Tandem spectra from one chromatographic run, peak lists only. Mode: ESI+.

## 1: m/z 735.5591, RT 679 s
mz: 158.962; rel: 30.4 | mz: 226.950; rel: 68.3 | mz: 325.274; rel: 33.1 | mz: 362.926; rel: 46.5 | mz: 430.914; rel: 34.8 | mz: 467.268; rel: 29.6 | mz: 494.569; rel: 42.6 | mz: 509.309; rel: 62.6 | mz: 604.454; rel: 34.3 | mz: 698.496; rel: 51.3 | mz: 698.974; rel: 42.2 | mz: 699.985; rel: 35.2 | mz: 732.836; rel: 33.5 | mz: 733.527; rel: 100.0

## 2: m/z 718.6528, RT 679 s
mz: 226.955; rel: 98.6 | mz: 243.939; rel: 37.2 | mz: 406.200; rel: 35.9 | mz: 650.437; rel: 65.5 | mz: 651.455; rel: 49.0 | mz: 662.792; rel: 34.5 | mz: 677.473; rel: 37.9 | mz: 688.362; rel: 35.2 | mz: 715.414; rel: 47.6 | mz: 715.452; rel: 54.5 | mz: 715.555; rel: 48.3 | mz: 715.756; rel: 40.0 | mz: 716.449; rel: 42.1 | mz: 716.804; rel: 100.0

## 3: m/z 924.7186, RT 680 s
mz: 226.952; rel: 19.8 | mz: 430.911; rel: 11.1 | mz: 537.229; rel: 15.2 | mz: 539.219; rel: 9.0 | mz: 565.962; rel: 10.6 | mz: 613.250; rel: 10.1 | mz: 645.265; rel: 9.9 | mz: 646.270; rel: 9.7 | mz: 677.966; rel: 8.2 | mz: 789.996; rel: 9.7 | mz: 921.696; rel: 11.8 | mz: 922.011; rel: 100.0 | mz: 922.673; rel: 7.3 | mz: 923.020; rel: 27.4

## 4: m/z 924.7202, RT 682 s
mz: 226.944; rel: 13.0 | mz: 242.921; rel: 10.1 | mz: 262.121; rel: 8.1 | mz: 362.923; rel: 12.8 | mz: 498.908; rel: 11.1 | mz: 513.798; rel: 7.6 | mz: 537.223; rel: 20.8 | mz: 538.229; rel: 16.0 | mz: 613.234; rel: 15.5 | mz: 650.432; rel: 14.7 | mz: 677.975; rel: 8.6 | mz: 921.641; rel: 11.6 | mz: 922.010; rel: 100.0 | mz: 923.012; rel: 39.9

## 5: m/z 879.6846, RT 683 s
mz: 217.102; rel: 59.1 | mz: 226.953; rel: 95.5 | mz: 241.175; rel: 56.8 | mz: 255.231; rel: 57.9 | mz: 336.926; rel: 60.2 | mz: 340.287; rel: 71.6 | mz: 359.292; rel: 62.5 | mz: 501.171; rel: 60.2 | mz: 514.299; rel: 57.9 | mz: 592.397; rel: 64.8 | mz: 809.443; rel: 100.0 | mz: 876.550; rel: 72.8 | mz: 876.601; rel: 60.2 | mz: 877.657; rel: 86.4

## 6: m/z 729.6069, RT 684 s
mz: 184.890; rel: 17.4 | mz: 226.952; rel: 27.9 | mz: 430.910; rel: 46.7 | mz: 433.354; rel: 20.4 | mz: 662.435; rel: 18.0 | mz: 686.457; rel: 17.7 | mz: 698.481; rel: 100.0 | mz: 698.987; rel: 73.4 | mz: 699.485; rel: 17.4 | mz: 725.523; rel: 29.6 | mz: 727.459; rel: 69.2 | mz: 727.513; rel: 57.5 | mz: 727.779; rel: 37.7 | mz: 728.003; rel: 32.6

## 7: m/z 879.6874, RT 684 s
mz: 226.949; rel: 78.1 | mz: 278.141; rel: 50.0 | mz: 283.257; rel: 56.2 | mz: 298.912; rel: 60.4 | mz: 336.834; rel: 52.1 | mz: 436.868; rel: 52.1 | mz: 469.398; rel: 47.9 | mz: 494.572; rel: 58.3 | mz: 787.970; rel: 56.2 | mz: 799.896; rel: 51.0 | mz: 844.095; rel: 50.0 | mz: 875.642; rel: 57.3 | mz: 877.574; rel: 81.2 | mz: 877.655; rel: 100.0

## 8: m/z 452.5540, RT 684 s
mz: 171.062; rel: 65.2 | mz: 190.982; rel: 54.6 | mz: 216.922; rel: 54.6 | mz: 230.251; rel: 54.6 | mz: 261.024; rel: 72.8 | mz: 271.150; rel: 63.7 | mz: 371.183; rel: 66.7 | mz: 385.177; rel: 100.0 | mz: 390.335; rel: 68.2 | mz: 404.052; rel: 69.7 | mz: 413.284; rel: 75.8 | mz: 450.097; rel: 59.1

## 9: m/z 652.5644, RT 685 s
mz: 168.956; rel: 26.3 | mz: 198.958; rel: 28.1 | mz: 255.228; rel: 28.1 | mz: 275.252; rel: 32.3 | mz: 294.159; rel: 26.3 | mz: 362.929; rel: 31.1 | mz: 372.146; rel: 32.3 | mz: 374.321; rel: 25.7 | mz: 421.177; rel: 29.3 | mz: 438.232; rel: 27.5 | mz: 464.509; rel: 26.3 | mz: 648.470; rel: 29.3 | mz: 649.454; rel: 47.9 | mz: 650.437; rel: 100.0

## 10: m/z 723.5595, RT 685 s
mz: 243.082; rel: 16.6 | mz: 311.259; rel: 23.9 | mz: 440.281; rel: 17.4 | mz: 469.274; rel: 35.3 | mz: 470.278; rel: 21.2 | mz: 495.292; rel: 100.0 | mz: 496.294; rel: 27.7 | mz: 550.294; rel: 18.5 | mz: 654.396; rel: 19.0 | mz: 685.439; rel: 19.6 | mz: 719.518; rel: 17.4 | mz: 719.818; rel: 39.4 | mz: 720.565; rel: 22.8 | mz: 720.833; rel: 17.1

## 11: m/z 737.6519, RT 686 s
mz: 155.076; rel: 27.0 | mz: 226.949; rel: 48.5 | mz: 282.281; rel: 30.0 | mz: 340.281; rel: 56.0 | mz: 341.285; rel: 34.5 | mz: 360.201; rel: 34.0 | mz: 430.915; rel: 39.5 | mz: 495.569; rel: 41.0 | mz: 606.468; rel: 86.5 | mz: 607.471; rel: 73.0 | mz: 634.508; rel: 27.5 | mz: 733.531; rel: 56.0 | mz: 733.646; rel: 28.0 | mz: 735.478; rel: 100.0

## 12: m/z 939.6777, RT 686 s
mz: 226.954; rel: 52.3 | mz: 318.164; rel: 25.3 | mz: 405.135; rel: 22.0 | mz: 497.299; rel: 27.4 | mz: 634.867; rel: 24.9 | mz: 657.362; rel: 23.2 | mz: 659.362; rel: 100.0 | mz: 661.404; rel: 24.5 | mz: 683.363; rel: 60.6 | mz: 684.363; rel: 36.9 | mz: 778.549; rel: 45.6 | mz: 908.628; rel: 22.4 | mz: 935.627; rel: 38.6 | mz: 935.700; rel: 46.9

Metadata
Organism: Cyanobacteria
Mass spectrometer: maXis
Preparation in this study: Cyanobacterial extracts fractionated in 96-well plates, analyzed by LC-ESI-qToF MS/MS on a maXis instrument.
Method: LC-ESI-qToF MS/MS, maXis
Project: Cyanobacteria
Accession: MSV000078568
